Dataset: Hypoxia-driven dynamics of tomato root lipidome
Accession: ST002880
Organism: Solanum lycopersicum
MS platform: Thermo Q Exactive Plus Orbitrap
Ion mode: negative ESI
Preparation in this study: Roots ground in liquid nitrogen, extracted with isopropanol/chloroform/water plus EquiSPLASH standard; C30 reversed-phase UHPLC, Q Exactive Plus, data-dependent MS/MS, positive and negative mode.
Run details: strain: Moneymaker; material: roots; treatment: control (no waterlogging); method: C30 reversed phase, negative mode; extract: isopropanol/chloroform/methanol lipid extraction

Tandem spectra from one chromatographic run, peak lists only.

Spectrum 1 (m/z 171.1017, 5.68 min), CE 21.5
"m/z","intensità"
"171.1016","90"
"153.0910","9"
"127.1114","17"
"127.0751","100"
"115.9194","11"
"111.0796","9"
"109.0643","10"
"78.0490","7"
"70.0675","30"
"70.0632","29"

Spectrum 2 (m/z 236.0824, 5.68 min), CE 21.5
"m/z","intensità"
"236.0830","31"
"178.0403","100"
"176.0236","94"
"174.0086","55"
"145.9290","32"
"103.9189","80"
"91.9297","37"
"87.9239","27"
"71.0935","45"
"71.0902","42"

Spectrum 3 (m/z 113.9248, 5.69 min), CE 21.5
"m/z","intensità"
"113.9248","100"
"97.9298","10"
"69.9976","16"
"68.9942","20"

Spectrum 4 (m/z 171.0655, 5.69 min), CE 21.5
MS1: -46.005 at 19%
"m/z","intensità"
"171.0655","48"
"162.9508","8"
"127.1111","11"
"127.0751","100"
"109.0648","10"

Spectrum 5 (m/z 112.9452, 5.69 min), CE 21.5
"m/z","intensità"
"69.4794","3"
"68.9942","100"

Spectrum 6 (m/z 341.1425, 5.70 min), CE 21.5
"m/z","intensità"
"341.1426","100"
"269.2849","6"
"207.8715","10"
"206.8732","10"
"193.9262","16"
"192.9281","12"
"149.9357","18"
"146.9222","19"
"116.9273","9"
"90.9319","6"

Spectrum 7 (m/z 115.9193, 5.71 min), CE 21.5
"m/z","intensità"
"115.9193","100"
"99.9243","12"

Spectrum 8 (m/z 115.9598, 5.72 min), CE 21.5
"m/z","intensità"
"115.9596","6"
"99.9243","100"

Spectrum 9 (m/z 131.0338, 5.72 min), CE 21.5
"m/z","intensità"
"131.0339","14"
"113.9248","100"
"113.0227","4"
"99.9243","33"
"98.9376","8"
"87.0435","27"
"85.0642","11"
"59.0124","5"

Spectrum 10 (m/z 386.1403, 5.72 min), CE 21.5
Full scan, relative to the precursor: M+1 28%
"m/z","intensità"
"341.1422","100"
"215.0732","10"
"169.1794","10"
"144.9221","46"
"115.9192","40"
"100.9321","21"
"99.9244","67"

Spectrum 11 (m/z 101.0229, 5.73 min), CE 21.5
"m/z","intensità"
"83.9292","100"

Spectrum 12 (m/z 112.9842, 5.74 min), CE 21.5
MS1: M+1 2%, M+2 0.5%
"m/z","intensità"
"112.9842","10"
"68.9942","100"

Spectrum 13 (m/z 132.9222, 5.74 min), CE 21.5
"m/z","intensità"
"132.9221","18"
"116.9194","4"
"115.9193","100"
"100.9321","10"

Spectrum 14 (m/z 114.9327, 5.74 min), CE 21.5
"m/z","intensità"
"114.9327","100"
"99.9243","95"
"97.9297","11"
"68.9942","8"

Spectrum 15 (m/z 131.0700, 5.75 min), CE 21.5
"m/z","intensità"
"131.0703","17"
"113.9249","100"
"99.9243","31"
"98.9379","7"
"87.0436","24"
"85.0645","12"

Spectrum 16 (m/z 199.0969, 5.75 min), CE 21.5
"m/z","intensità"
"199.0964","100"
"156.8941","21"
"155.1067","73"
"152.9153","18"
"137.0957","22"
"127.1112","16"
"110.9418","24"
"99.9246","39"
"97.9300","26"
"96.9248","28"

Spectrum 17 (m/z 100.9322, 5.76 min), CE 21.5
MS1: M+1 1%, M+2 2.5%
"m/z","intensità"
"100.9664","1"
"100.9321","100"
"100.9246","22"
"100.9008","1"
"99.9243","28"

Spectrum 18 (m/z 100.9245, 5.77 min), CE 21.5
"m/z","intensità"
"100.9664","1"
"100.9321","100"
"100.9246","25"
"100.9018","1"
"99.9243","33"

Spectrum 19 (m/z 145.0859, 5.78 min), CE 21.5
"m/z","intensità"
"116.9272","5"
"116.9193","10"
"115.9193","100"
"101.9324","7"
"100.9321","77"
"99.9241","5"
"83.0485","2"

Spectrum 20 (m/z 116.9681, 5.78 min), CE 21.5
"m/z","intensità"
"100.9245","19"
"99.9243","100"
"71.0872","6"

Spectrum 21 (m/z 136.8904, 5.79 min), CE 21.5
"m/z","intensità"
"136.8905","100"
"93.0331","7"
"66.0167","1"

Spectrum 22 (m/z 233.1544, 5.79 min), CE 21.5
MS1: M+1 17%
"m/z","intensità"
"233.1542","100"
"166.8945","1"
"159.0656","1"
"149.1418","1"
"140.8869","1"

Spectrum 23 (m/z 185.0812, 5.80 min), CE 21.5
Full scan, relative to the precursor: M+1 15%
"m/z","intensità"
"185.0810","66"
"156.8938","28"
"141.0909","100"
"140.8984","24"
"140.8663","7"
"138.8894","11"
"125.0956","18"
"123.0802","12"
"115.0389","6"
"59.0121","8"

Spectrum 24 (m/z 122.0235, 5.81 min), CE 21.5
"m/z","intensità"
"122.0235","100"
"94.0284","38"
"91.8169","5"
"84.3350","5"
"70.4581","35"
"70.4539","11"
"63.4378","5"
"63.3435","5"
"59.4134","5"

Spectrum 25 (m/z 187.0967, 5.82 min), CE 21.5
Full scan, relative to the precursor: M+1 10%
"m/z","intensità"
"187.0968","100"
"159.8929","6"
"158.8917","4"
"143.8978","3"
"142.8969","1"
"126.0993","2"
"125.0958","42"
"115.9192","3"
"113.9248","3"
"98.9371","2"

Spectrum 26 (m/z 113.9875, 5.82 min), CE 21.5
"m/z","intensità"
"113.9873","17"
"97.9299","56"
"69.9976","81"
"68.9942","100"

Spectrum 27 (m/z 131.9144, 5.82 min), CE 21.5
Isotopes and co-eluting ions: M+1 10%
"m/z","intensità"
"115.9193","100"
"100.9322","5"
"99.9243","7"

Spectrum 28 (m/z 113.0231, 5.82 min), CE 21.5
"m/z","intensità"
"68.9942","100"

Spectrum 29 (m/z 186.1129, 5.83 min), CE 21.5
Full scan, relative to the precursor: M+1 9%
"m/z","intensità"
"186.1126","100"
"170.2133","2"
"158.8915","5"
"142.8972","7"
"142.0952","3"
"139.8884","4"
"127.8885","4"
"125.0959","61"
"115.9190","3"
"62.0419","2"

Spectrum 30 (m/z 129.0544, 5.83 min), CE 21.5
"m/z","intensità"
"129.0543","38"
"101.0227","28"
"99.9242","100"
"88.0935","16"
"85.0279","62"
"84.9833","29"
"76.0077","16"
"70.9442","53"
"70.9402","31"

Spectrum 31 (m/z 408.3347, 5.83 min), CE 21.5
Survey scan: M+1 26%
"m/z","intensità"
"314.8890","75"
"214.9088","78"
"179.1103","100"
"174.0436","82"
"106.0934","73"

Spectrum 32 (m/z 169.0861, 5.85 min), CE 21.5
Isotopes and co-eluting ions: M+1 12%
"m/z","intensità"
"169.0859","47"
"134.8934","4"
"125.0958","100"
"125.0592","6"
"97.0643","5"
"90.9299","3"
"71.0487","10"

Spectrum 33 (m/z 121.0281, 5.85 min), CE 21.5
"m/z","intensità"
"121.0281","100"
"94.0282","6"

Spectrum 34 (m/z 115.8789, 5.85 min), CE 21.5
"m/z","intensità"
"99.9243","100"

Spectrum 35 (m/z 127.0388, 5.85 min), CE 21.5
"m/z","intensità"
"127.0383","24"
"97.8732","22"
"84.9973","22"
"83.0486","100"
"83.0120","23"
"53.9816","26"

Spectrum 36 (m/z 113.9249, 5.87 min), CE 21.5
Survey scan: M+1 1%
"m/z","intensità"
"113.9249","100"
"97.9298","12"
"69.9976","15"
"68.9942","17"

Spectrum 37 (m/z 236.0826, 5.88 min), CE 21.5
"m/z","intensità"
"236.0837","27"
"199.8493","19"
"190.9273","18"
"178.0399","100"
"176.0243","84"
"174.0086","41"
"103.9188","47"
"91.9299","37"
"87.9236","19"
"52.9159","18"

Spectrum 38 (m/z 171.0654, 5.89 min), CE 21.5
"m/z","intensità"
"171.0644","32"
"127.1111","19"
"127.0752","100"
"99.0802","7"
"71.0927","16"
"71.0891","20"
"71.0839","12"

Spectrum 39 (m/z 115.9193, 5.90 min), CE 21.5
"m/z","intensità"
"115.9193","100"
"99.9243","11"
"70.7129","2"

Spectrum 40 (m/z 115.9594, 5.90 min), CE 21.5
"m/z","intensità"
"115.9598","5"
"99.9243","100"

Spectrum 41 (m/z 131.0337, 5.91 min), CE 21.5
"m/z","intensità"
"131.0338","15"
"113.9248","100"
"99.9243","27"
"87.0435","27"
"85.0645","13"
"77.9059","3"
"65.0456","3"
"62.9182","3"

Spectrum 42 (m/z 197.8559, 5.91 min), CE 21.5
"m/z","intensità"
"197.8559","100"
"195.7452","5"
"178.3982","4"
"166.1932","4"
"91.1912","4"
"81.3653","4"
"70.9781","22"
"59.5267","5"
"51.2536","4"

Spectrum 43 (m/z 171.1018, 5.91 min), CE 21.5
"m/z","intensità"
"171.1017","100"
"127.1115","24"
"127.0750","100"
"115.9189","12"
"114.0975","9"
"111.0797","10"
"75.8910","8"
"59.0121","9"

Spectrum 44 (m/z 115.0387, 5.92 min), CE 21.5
"m/z","intensità"
"99.9243","100"
"97.9298","9"
"71.0905","2"
"71.0860","3"
"68.9942","5"

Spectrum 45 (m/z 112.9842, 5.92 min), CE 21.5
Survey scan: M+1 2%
"m/z","intensità"
"112.9842","10"
"68.9942","100"

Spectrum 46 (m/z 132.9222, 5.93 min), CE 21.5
"m/z","intensità"
"132.9222","18"
"116.9195","5"
"115.9193","100"
"100.9322","8"

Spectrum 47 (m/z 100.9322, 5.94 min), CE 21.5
"m/z","intensità"
"100.9623","1"
"100.9321","100"
"100.9246","29"
"100.8987","1"
"99.9243","32"

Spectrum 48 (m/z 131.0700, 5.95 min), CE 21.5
"m/z","intensità"
"131.0701","24"
"113.9248","100"
"113.0228","4"
"99.9243","35"
"98.9377","6"
"87.0436","27"
"85.0694","4"
"85.0644","17"
"70.1007","9"
"70.0966","32"

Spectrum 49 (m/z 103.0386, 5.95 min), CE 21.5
"m/z","intensità"
"103.0385","54"
"100.9247","100"
"99.9243","17"
"57.0330","68"

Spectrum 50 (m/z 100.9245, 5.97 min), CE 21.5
"m/z","intensità"
"100.9321","100"
"100.9246","33"
"100.8989","1"
"99.9243","35"

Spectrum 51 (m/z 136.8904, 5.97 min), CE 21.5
"m/z","intensità"
"136.8905","100"
"93.0331","7"
"67.9876","1"

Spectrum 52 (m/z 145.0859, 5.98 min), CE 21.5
"m/z","intensità"
"116.9273","5"
"116.9193","10"
"115.9193","100"
"101.9324","8"
"100.9322","75"
"99.9244","7"
"71.0589","5"

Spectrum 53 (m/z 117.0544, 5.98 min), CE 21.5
"m/z","intensità"
"100.9245","18"
"99.9243","100"
"73.0278","6"

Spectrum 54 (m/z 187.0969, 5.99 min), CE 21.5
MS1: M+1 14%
"m/z","intensità"
"187.0968","100"
"169.0858","2"
"159.8926","6"
"158.8921","4"
"143.8981","3"
"143.1066","2"
"142.8969","4"
"126.0989","2"
"125.0958","52"
"113.9244","2"

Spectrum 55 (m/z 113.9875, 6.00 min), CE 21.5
"m/z","intensità"
"113.9874","13"
"97.9298","83"
"69.9975","82"
"68.9942","100"
"65.9734","4"

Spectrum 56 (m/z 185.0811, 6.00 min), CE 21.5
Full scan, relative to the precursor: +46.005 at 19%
"m/z","intensità"
"185.0812","54"
"156.8938","32"
"154.1042","9"
"141.0909","100"
"140.8985","32"
"138.1471","6"
"125.0960","21"
"99.9242","8"

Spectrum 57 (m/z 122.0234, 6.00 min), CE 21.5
"m/z","intensità"
"122.0232","100"
"98.1533","5"
"94.0284","38"
"70.8248","19"
"70.8206","12"
"52.7068","6"

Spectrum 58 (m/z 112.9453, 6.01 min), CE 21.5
"m/z","intensità"
"68.9942","100"

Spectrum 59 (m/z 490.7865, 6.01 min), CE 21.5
"m/z","intensità"
"336.1453","36"
"298.8659","61"
"193.9260","99"
"71.0929","67"
"71.0893","100"
"71.0849","37"
"71.0281","31"

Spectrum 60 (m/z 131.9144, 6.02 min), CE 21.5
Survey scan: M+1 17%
"m/z","intensità"
"115.9193","100"
"100.9322","6"
"99.9244","7"
